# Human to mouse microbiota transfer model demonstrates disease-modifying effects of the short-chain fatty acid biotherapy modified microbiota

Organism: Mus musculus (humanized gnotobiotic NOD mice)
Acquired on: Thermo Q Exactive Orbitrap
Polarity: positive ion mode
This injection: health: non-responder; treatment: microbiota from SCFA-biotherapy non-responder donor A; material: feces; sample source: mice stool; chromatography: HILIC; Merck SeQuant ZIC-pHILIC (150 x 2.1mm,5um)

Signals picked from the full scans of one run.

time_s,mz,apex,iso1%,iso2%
458,545.290,2.2e6,-,-
458,282.182,2.1e6,-,-
458,302.103,2.1e6,-,-
458,304.228,2.1e6,-,-
458,332.198,2.0e6,-,-
458,428.301,2.0e6,-,-
458,305.150,2.0e6,-,-
458,398.181,2.0e6,-,-
458,234.113,2.0e6,-,-
458,425.193,2.0e6,-,-
458,406.150,1.9e6,-,-
458,430.317,1.8e6,-,-
458,299.160,1.8e6,-,-
458,218.082,1.8e6,-,-
458,384.163,1.7e6,-,-
458,393.167,1.7e6,-,-
458,361.175,1.6e6,-,-
458,431.182,1.6e6,-,-
458,267.113,1.5e6,-,-
458,395.182,1.5e6,-,-
458,359.230,1.5e6,-,-
458,338.139,1.5e6,-,-
458,292.155,1.4e6,-,-
458,401.338,1.4e6,-,-
458,449.193,1.4e6,-,-
458,270.146,1.4e6,-,-
458,268.155,1.3e6,-,-
458,392.134,1.3e6,-,-
458,243.098,1.3e6,-,-
458,240.135,1.3e6,-,-
458,332.114,1.3e6,-,-
458,192.102,1.2e6,-,-
458,399.152,1.2e6,-,-
458,259.129,1.2e6,-,-
458,232.108,1.2e6,-,-
458,334.148,1.1e6,-,-
458,161.094,1.1e6,-,-
458,246.171,5.7e6,-,-
458,295.165,4.5e6,-,-
458,154.087,4.4e6,-,-
458,239.139,4.2e6,-,-
458,460.291,3.9e6,-,-
458,321.218,3.9e6,-,-
458,208.098,3.6e6,-,-
458,448.281,3.3e6,-,-
458,278.139,3.2e6,-,-
458,263.139,3.2e6,-,-
458,262.108,3.1e6,-,-
458,293.150,3.1e6,-,-
458,237.124,3.1e6,-,-
458,341.170,3.1e6,-,-
458,416.338,2.9e6,-,-
458,184.109,2.8e6,-,-
458,366.155,2.7e6,-,-
458,154.098,2.7e6,-,-
458,337.140,2.6e6,-,-
458,333.145,2.6e6,-,-
458,231.171,2.6e6,-,-
458,290.139,2.5e6,-,-
458,330.264,2.4e6,-,-
458,348.145,2.3e6,-,-
458,302.160,2.2e6,-,-
458,310.165,2.1e6,-,-
458,479.213,2.1e6,-,-
458,349.176,2.1e6,-,-
458,287.140,2.0e6,-,-
458,372.165,2.0e6,-,-
458,396.166,2.0e6,-,-
458,249.124,2.0e6,-,-
458,124.076,1.9e6,-,-
458,242.139,1.9e6,-,-
458,366.131,1.8e6,-,-
458,319.166,1.8e6,-,-
458,389.171,1.7e6,-,-
458,367.187,1.7e6,-,-
458,336.230,1.7e6,-,-
458,256.154,1.7e6,-,-
458,436.161,1.7e6,-,-
458,188.129,1.6e6,-,-
458,275.139,1.6e6,-,-
458,585.293,1.6e6,-,-
458,336.193,1.6e6,-,-
458,351.192,1.6e6,-,-
458,424.162,1.5e6,-,-
458,547.306,1.5e6,-,-
458,290.212,1.5e6,-,-
458,450.295,1.5e6,-,-
458,274.143,1.4e6,-,-
458,252.160,1.4e6,-,-
458,375.156,1.4e6,-,-
458,330.136,1.3e6,-,-
458,379.103,1.3e6,-,-
458,343.130,1.3e6,-,-
458,466.172,1.3e6,-,-
458,358.259,1.3e6,-,-
458,496.305,1.2e6,-,-
458,392.217,1.1e6,-,-
458,411.179,1.1e6,-,-
458,294.170,1.1e6,-,-
459,210.113,4.9e6,-,-
